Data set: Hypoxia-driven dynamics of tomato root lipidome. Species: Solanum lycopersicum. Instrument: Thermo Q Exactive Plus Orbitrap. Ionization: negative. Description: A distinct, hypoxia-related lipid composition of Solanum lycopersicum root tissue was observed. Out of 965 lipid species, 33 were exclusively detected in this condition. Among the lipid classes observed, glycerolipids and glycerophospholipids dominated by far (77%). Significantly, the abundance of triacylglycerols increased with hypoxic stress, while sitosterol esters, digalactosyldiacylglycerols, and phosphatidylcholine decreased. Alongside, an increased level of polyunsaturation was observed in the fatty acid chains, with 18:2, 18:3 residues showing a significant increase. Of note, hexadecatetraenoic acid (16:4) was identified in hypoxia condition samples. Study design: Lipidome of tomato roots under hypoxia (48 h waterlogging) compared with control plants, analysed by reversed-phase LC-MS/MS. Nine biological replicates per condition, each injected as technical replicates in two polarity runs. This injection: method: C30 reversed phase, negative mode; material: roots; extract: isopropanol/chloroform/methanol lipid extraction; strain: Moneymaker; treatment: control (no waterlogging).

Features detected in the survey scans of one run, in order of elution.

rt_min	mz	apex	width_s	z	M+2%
21.60	114.9327	4.3e5	10	-	-
21.60	136.8904	1.9e5	13	-	-
21.60	810.5563	1.6e5	7	1	21
21.60	146.9265	1.3e5	24	-	-
21.60	917.7136	1.1e5	14	-	-
21.60	159.0404	8.5e4	9	-	-
21.60	135.8936	7.4e4	12	-	-
21.60	144.9281	7.0e4	14	-	-
21.60	144.9793	6.6e4	10	-	-
21.61	146.9206	2.2e5	25	-	-
21.61	115.9591	1.0e5	20	-	-
21.61	158.9092	8.9e4	20	-	-
21.62	112.9802	1.7e5	23	-	-
21.62	113.0222	1.3e5	10	-	-
21.63	664.6228	1.3e5	8	-	-
21.63	115.9150	1.0e5	17	-	-
21.63	144.9162	7.4e4	13	-	-
21.64	133.9224	5.3e5	5	-	-
21.64	160.9728	4.8e5	39	-	-
21.64	102.9305	1.1e5	25	-	-
21.64	115.9405	6.5e4	16	-	-
21.65	118.9315	8.8e4	17	-	-
21.68	898.6548	3.2e5	10	1	17
21.68	134.9206	1.4e5	21	-	-
21.69	869.6516	9.5e4	10	1	-
21.73	881.6517	3.1e5	9	1	-
21.76	112.9802	1.6e5	7	-	-
21.77	274.8959	8.9e4	14	-	-
21.78	115.9152	9.1e4	10	-	-
21.79	133.9224	5.0e5	8	-	-
21.79	213.9102	2.4e5	25	1	-
21.79	259.9007	2.0e5	24	-	-
21.79	117.9237	1.4e5	25	-	-
21.79	115.8789	9.8e4	10	-	-
21.79	158.9677	9.6e4	11	-	-
21.79	158.9102	9.4e4	18	-	-
21.79	214.9088	7.8e4	20	-	-
21.79	144.9166	6.7e4	16	-	-
21.79	144.8657	6.4e4	10	-	-
21.80	200.8582	3.6e5	24	-	-
21.80	100.9245	2.9e5	8	-	-
21.80	336.8557	1.1e5	16	1	49
21.80	256.9063	1.0e5	21	-	-
21.80	294.9504	8.1e4	11	-	-
21.80	330.8571	6.8e4	8	-	-
21.80	334.8549	6.6e4	23	-	-
21.80	128.9273	6.6e4	23	-	-
21.80	160.9345	6.5e4	8	-	-
21.82	158.9825	7.6e4	12	-	-
21.82	333.8560	6.7e4	15	-	-
21.84	113.0239	1.3e5	6	-	-
21.84	740.6416	1.1e5	9	1	-
21.84	115.9153	7.3e4	11	-	-
21.84	884.6382	6.3e4	15	1	27
21.85	112.9450	1.8e5	7	-	-
21.85	800.6178	1.7e5	9	1	18
21.85	854.6187	7.3e4	9	1	39
21.87	134.8940	1.8e5	4	-	-
21.87	808.6288	8.5e4	7	1	20
21.88	113.0225	2.2e5	3	-	-
21.88	585.5252	7.3e4	13	-	-
21.92	916.6924	2.4e5	12	-	-
21.92	112.9802	1.9e5	7	-	-
21.93	239.0595	1.0e5	10	-	-
21.94	112.9444	1.2e5	3	-	-
21.94	313.0787	8.1e4	8	1	-
21.95	101.6335	6.9e4	10	-	-
21.96	113.0230	2.2e5	5	-	-
21.96	112.9808	1.9e5	3	-	-
21.96	248.9603	1.5e5	36	-	-
21.97	112.9802	2.0e5	24	-	-
21.98	149.9358	4.7e5	4	-	-
21.99	146.9223	1.5e5	13	-	-
22.01	112.9809	1.9e5	8	-	-
22.01	112.9445	1.6e5	3	-	-
22.01	103.0386	1.2e5	50	-	-
22.01	158.9895	8.4e4	2	-	-
22.03	100.9245	2.1e5	3	-	-
22.06	112.9457	1.9e5	7	-	-
22.06	115.8792	8.7e4	9	-	-
22.06	158.9809	7.9e4	10	-	-
22.08	158.9897	9.1e4	17	-	-
22.08	900.7150	8.2e4	8	-	-
22.08	158.9087	7.4e4	8	-	-
22.10	130.9277	2.4e5	10	-	-
22.10	134.9206	1.2e5	9	-	-
22.13	158.9815	9.2e4	9	-	-
22.13	826.6328	8.0e4	12	-	-
22.14	895.6672	9.9e4	9	1	-
22.14	144.9161	7.4e4	13	-	-
22.15	133.9223	5.2e5	14	-	-
22.15	585.5255	1.3e5	12	1	14
22.15	115.9149	1.1e5	12	-	-
22.17	159.0404	8.6e4	13	-	-
22.17	115.9604	8.6e4	7	-	-
22.17	160.9344	6.5e4	18	-	-
22.18	694.6359	2.5e5	8	1	15
22.18	115.9160	7.2e4	11	-	-
22.19	102.9305	1.2e5	17	-	-
22.19	274.8959	1.2e5	17	-	-
22.19	224.8799	1.0e5	20	-	-
22.19	930.7259	9.3e4	11	1	-
22.19	162.8924	7.9e4	21	-	-
22.21	114.9327	4.9e5	19	-	-
22.21	160.9173	4.1e5	17	-	-
22.21	112.9457	1.5e5	15	-	-
22.21	220.8770	1.4e5	22	-	-
22.21	336.8557	1.3e5	17	1	48
22.21	201.8584	1.0e5	15	-	-
22.21	199.8504	8.5e4	18	-	-
22.21	330.8570	8.4e4	14	-	-
22.22	200.8582	4.4e5	16	-	-
22.22	130.9277	3.1e5	10	-	-
22.22	213.9102	2.8e5	19	1	-
22.22	259.9007	2.7e5	13	1	-
22.22	131.9144	2.4e5	18	-	-
22.22	222.8778	2.3e5	21	-	-
22.22	136.8904	1.8e5	13	-	-
22.22	134.9205	1.6e5	14	-	-
22.22	256.9063	1.3e5	16	-	-
22.22	101.9227	1.2e5	16	-	-
22.22	260.8991	1.0e5	12	-	-
22.22	162.0187	1.0e5	39	-	-
22.22	160.9900	9.5e4	17	-	-
22.22	218.8775	8.7e4	21	-	-
22.22	333.8560	8.4e4	13	-	-
22.22	303.8985	7.3e4	9	-	-
22.22	180.9724	7.1e4	37	-	-
22.22	128.9273	7.1e4	13	-	-
22.22	335.8559	6.5e4	8	-	-
22.24	134.8934	5.2e5	16	-	-
22.24	210.9159	1.5e5	18	-	-
22.24	219.8782	1.4e5	21	-	-
22.24	216.8791	1.3e5	33	-	-
22.24	221.8783	8.8e4	21	-	-
22.24	214.9087	8.3e4	19	-	-
22.24	317.0059	6.4e4	11	-	-
22.26	101.9323	4.9e5	17	-	-
22.26	838.6304	3.9e5	7	1	14
22.26	792.6340	1.5e5	5	1	-
22.26	334.8548	8.4e4	16	-	-
22.26	271.0161	8.3e4	23	-	-
22.26	190.8875	7.7e4	22	-	-
22.26	143.0702	6.6e4	266	-	-
22.28	147.9201	1.3e5	281	-	-
22.28	261.9142	1.2e5	25	-	-
22.28	294.9504	9.3e4	18	-	-
22.28	260.9162	6.3e4	23	-	-
22.32	228.9054	2.3e5	22	-	-
22.33	112.9800	1.1e5	3	-	-
22.38	100.9321	2.6e5	5	-	-
22.42	113.0231	9.3e4	3	-	-
22.44	898.6993	1.0e5	8	-	-
22.44	883.6671	2.5e5	12	-	-
22.46	884.6708	1.4e5	13	1	8
22.47	112.9452	7.3e4	2	-	-
22.49	113.0224	8.9e4	3	-	-
22.49	112.9804	7.3e4	9	-	-
22.53	975.5631	8.0e4	10	1	-
22.56	113.0229	1.5e5	3	-	-
22.58	100.9245	1.2e5	5	-	-
22.59	113.9248	3.0e5	5	-	-
22.61	712.6464	3.0e5	8	1	12
22.63	780.6338	7.4e4	9	1	-
22.65	197.9624	6.8e4	28	-	-
22.65	144.9160	6.5e4	6	-	-
22.67	113.9875	4.7e5	35	-	-
22.67	100.9245	3.0e5	6	-	-
22.67	131.9143	1.6e5	7	-	-
22.67	112.9458	1.6e5	14	-	-
22.67	115.9149	9.8e4	7	-	-
22.67	294.9503	9.6e4	28	1	-
22.69	115.8800	7.4e4	13	-	-
22.71	101.9323	3.6e5	7	-	-
22.71	113.0233	1.7e5	16	-	-
22.71	112.9800	1.7e5	13	-	-
22.71	158.9675	1.0e5	27	-	-
22.71	115.9601	9.7e4	8	-	-
22.71	144.9162	9.1e4	15	-	-
22.71	144.9793	7.4e4	11	-	-
22.72	317.0059	6.4e4	25	-	-
22.73	838.6237	2.9e5	8	1	24
22.73	158.9811	1.0e5	12	-	-
22.74	792.6340	2.8e5	8	1	13
22.74	158.9897	7.6e4	17	-	-
22.74	159.0407	7.4e4	28	-	-
22.75	117.9237	1.5e5	25	-	-
22.75	113.0221	1.4e5	3	-	-
22.76	121.0282	1.6e5	118	1	-
22.76	134.9206	1.6e5	10	-	-
22.76	871.6671	1.4e5	12	-	-
22.76	115.9150	1.1e5	9	-	-
22.76	271.0161	8.2e4	28	-	-
22.77	160.9728	4.7e5	26	1	-
22.77	130.9277	2.6e5	11	-	-
22.78	134.9264	7.2e4	25	-	-
22.81	159.0385	9.3e4	21	-	-
22.82	433.3687	1.1e5	27	-	-
22.82	158.9816	9.5e4	9	-	-
22.83	130.9277	2.8e5	7	-	-
22.83	224.8799	9.5e4	23	-	-
22.83	845.6515	9.2e4	8	1	-
22.83	333.8560	8.7e4	24	-	-
22.83	260.8990	7.9e4	21	-	-
22.85	200.8582	5.2e5	22	-	-
22.85	160.9173	4.3e5	23	-	-
22.85	136.8904	2.2e5	23	-	-
22.85	134.9206	1.7e5	13	-	-
22.85	219.8782	1.7e5	23	-	-
22.85	274.8959	1.1e5	23	-	-
22.85	218.8775	1.1e5	23	-	-
22.85	330.8571	9.0e4	22	-	-
22.85	335.8562	7.4e4	21	-	-
22.87	101.9323	5.1e5	17	-	-
22.87	114.9327	5.1e5	23	-	-
22.87	189.9204	3.5e5	25	-	-
22.87	213.9102	3.2e5	25	1	-
22.87	259.9007	2.9e5	23	-	-
22.87	131.9144	2.6e5	19	-	-
22.87	222.8777	2.5e5	23	-	-
22.87	210.9159	1.9e5	24	-	-
22.87	336.8556	1.8e5	21	-	-
22.87	256.9063	1.4e5	21	-	-
22.87	201.8584	1.3e5	20	-	-
22.87	334.8547	9.9e4	23	-	-
22.87	221.8783	9.3e4	23	-	-
22.87	128.9273	8.9e4	13	-	-
22.87	160.9900	8.8e4	23	-	-
22.87	303.8984	8.6e4	17	-	-
22.87	135.8936	8.6e4	21	-	-
22.87	162.8924	8.5e4	23	-	-
22.87	160.9344	8.4e4	21	-	-
22.87	338.8576	7.4e4	16	-	-
22.90	220.8770	1.7e5	24	-	-
22.90	216.8791	1.4e5	23	-	-
22.90	101.9227	1.1e5	21	-	-
22.90	144.9167	8.6e4	15	-	-
22.90	190.8876	8.1e4	23	-	-
22.90	176.9124	7.7e4	23	-	-
22.90	101.9400	7.4e4	23	-	-
22.90	198.8637	6.5e4	22	-	-
22.91	160.8916	6.9e4	26	-	-
22.92	130.9277	2.8e5	7	-	-
22.92	115.9160	9.7e4	13	-	-
22.92	342.8550	9.1e4	26	-	-
22.92	144.9175	6.9e4	9	-	-
22.94	112.9802	1.7e5	17	-	-
22.94	199.8504	1.2e5	20	-	-
22.94	214.9088	9.4e4	24	-	-
22.94	280.8983	7.2e4	21	-	-
22.94	116.9684	6.7e4	23	-	-
22.94	159.8929	6.5e4	24	-	-
22.96	868.6343	7.1e4	10	1	-
22.97	754.6569	2.1e5	10	1	12
22.97	112.9450	1.5e5	14	-	-
22.99	103.0386	1.4e5	71	-	-
22.99	127.0388	6.9e4	21	-	-
23.00	248.9603	1.6e5	26	-	-
23.00	158.9820	7.3e4	5	-	-
23.01	928.7016	2.0e5	9	1	23
23.01	763.6038	6.8e4	6	1	-
23.02	113.0228	2.0e5	5	-	-
23.05	112.9803	1.3e5	11	-	-
23.05	112.9461	1.2e5	5	-	-
23.07	113.0230	1.4e5	5	-	-
23.11	873.6738	2.0e5	8	-	-
23.16	840.6475	1.4e5	14	-	-
23.19	983.7324	9.9e4	8	1	31
23.19	112.9799	9.7e4	5	-	-
23.19	113.0221	8.7e4	2	-	-
23.21	846.6550	4.1e5	10	1	-
23.21	146.9220	2.4e5	30	-	-
23.24	991.7459	7.0e4	8	1	23
23.31	852.6490	2.3e5	9	1	21
23.31	726.6623	1.6e5	8	1	16
23.31	841.6504	8.1e4	16	-	-
23.31	114.9327	3.0e5	6	-	-
23.33	113.0227	2.0e5	6	-	-
23.33	158.9674	8.6e4	15	-	-
23.37	133.9224	4.8e5	20	-	-
23.37	114.9327	4.0e5	5	-	-
23.37	130.9277	2.3e5	7	-	-
23.37	259.9007	2.3e5	12	-	-
23.37	216.8792	1.3e5	27	-	-
23.37	218.8776	1.1e5	13	-	-
23.37	224.8799	9.8e4	15	-	-
23.37	221.8784	9.1e4	13	-	-
23.37	115.9236	8.7e4	13	-	-
23.37	115.8798	8.6e4	12	-	-
23.39	200.8583	3.6e5	14	-	-
23.39	189.9204	2.9e5	29	-	-
23.39	222.8779	2.1e5	27	-	-
23.39	220.8771	1.7e5	16	-	-
23.39	663.5729	1.7e5	10	1	11
23.39	210.9159	1.6e5	13	-	-
23.39	336.8558	1.4e5	12	-	-
23.39	256.9064	1.3e5	12	1	-
23.39	201.8584	9.9e4	11	-	-
23.39	199.8504	9.2e4	12	1	-
23.39	102.9306	8.7e4	28	-	-
23.39	162.8924	8.5e4	29	-	-
23.39	115.9150	8.3e4	10	-	-
23.39	101.9227	7.8e4	15	-	-
23.39	294.9504	7.5e4	12	-	-
23.39	332.8552	6.4e4	9	-	-
23.40	160.9174	3.5e5	26	-	-
23.40	128.0340	3.2e5	5	-	-
23.40	128.9273	2.9e5	5	-	-
23.40	137.0233	2.8e5	5	-	-
23.40	131.9144	2.4e5	15	1	-
23.40	158.9899	1.9e5	5	-	-
23.40	146.9380	1.9e5	5	-	-
23.40	219.8783	1.4e5	15	-	-
23.40	129.0181	1.4e5	7	-	-
23.40	118.9352	1.3e5	26	-	-
23.40	738.6626	9.9e4	9	1	-
23.40	248.9604	9.8e4	11	-	-
23.40	101.9400	9.6e4	9	-	-
23.40	115.9594	8.9e4	12	-	-
23.40	159.0386	8.5e4	16	1	-
23.40	334.8549	8.1e4	14	-	-
23.40	330.8572	8.0e4	11	-	-
23.40	190.8877	7.3e4	16	-	-
23.40	228.8535	7.2e4	5	-	-
23.40	202.9283	6.7e4	7	-	-
23.40	335.8562	6.6e4	13	-	-
23.40	135.8937	6.5e4	27	-	-
23.43	145.0495	5.1e5	8	-	-
23.43	101.9323	3.9e5	27	-	-
23.43	187.0969	3.8e5	9	1	-
23.43	173.0811	2.4e5	9	1	-
23.43	159.0653	1.8e5	6	-	-
23.43	134.0460	1.3e5	9	-	-
23.43	916.7020	1.3e5	11	1	18
23.43	271.0162	8.0e4	13	-	-
23.43	176.9124	7.1e4	17	-	-
23.43	116.0340	6.8e4	6	-	-
23.45	114.9327	3.9e5	10	-	-
23.52	112.9804	1.9e5	11	-	-
23.53	112.9448	1.7e5	9	-	-
23.53	293.1761	8.5e4	34	-	-
23.55	112.9458	1.8e5	4	-	-
23.56	112.9802	1.6e5	13	-	-
23.58	100.9245	2.2e5	4	-	-
23.58	113.0224	1.7e5	3	-	-
23.58	159.0403	7.9e4	9	-	-
23.59	137.0233	1.0e5	900	-	-
23.59	158.9679	8.6e4	16	-	-
23.60	113.0235	1.9e5	5	-	-
23.60	134.9206	1.2e5	14	-	-
23.60	194.9293	8.3e4	173	-	-
23.64	112.9450	1.5e5	10	-	-
23.64	115.9151	7.0e4	10	-	-
23.65	158.9814	9.8e4	12	-	-
23.65	158.9690	9.3e4	12	-	-
23.65	158.9092	7.7e4	13	-	-
23.65	115.9235	7.6e4	8	-	-
23.65	726.6624	7.2e4	8	1	-
23.65	160.9901	6.7e4	11	-	-
23.68	134.8936	4.7e5	6	-	-
23.68	133.9224	4.6e5	9	-	-
23.68	117.9178	3.5e5	12	-	-
23.68	114.9328	3.5e5	12	-	-
23.68	213.9103	2.7e5	11	-	-
23.68	130.9278	2.2e5	20	-	-
23.68	160.9783	1.6e5	29	-	-
23.68	136.8905	1.5e5	28	-	-
23.68	112.9807	1.5e5	15	-	-
23.68	248.9604	1.4e5	10	-	-
23.68	147.9201	1.4e5	31	-	-
23.68	134.9206	1.1e5	7	-	-
23.68	433.3689	9.3e4	29	-	-
23.68	159.0384	8.1e4	12	-	-
23.68	115.9160	7.9e4	8	-	-
23.68	214.9089	7.8e4	10	-	-
23.68	115.9599	7.4e4	13	-	-
23.68	148.9380	6.6e4	24	-	-
23.70	271.0162	9.7e4	11	-	-
23.70	294.9505	8.8e4	10	1	-
23.70	333.8561	7.7e4	11	-	-
23.70	926.6867	6.5e4	8	1	-
23.72	113.0227	1.8e5	8	-	-
23.74	997.7486	9.8e4	7	1	-
23.74	845.6520	7.4e4	7	1	23
23.75	146.9219	2.4e5	57	-	-
23.76	852.6395	1.1e5	6	1	24
23.78	738.6626	3.0e5	9	1	14
23.78	112.9459	9.9e4	6	-	-
23.81	228.9055	2.5e5	43	-	-
23.82	871.6675	5.0e5	8	1	23
23.85	112.9446	8.0e4	2	-	-
23.85	112.9799	1.1e5	4	-	-
23.86	113.0238	1.0e5	4	-	-
23.92	113.9876	4.9e5	13	-	-
23.94	828.6494	2.7e5	9	1	13
23.96	112.9800	1.6e5	9	-	-
23.98	114.9327	3.0e5	7	-	-
23.98	613.5569	2.4e5	10	1	13
23.98	294.9505	1.2e5	23	-	-
23.98	176.9124	6.8e4	26	-	-
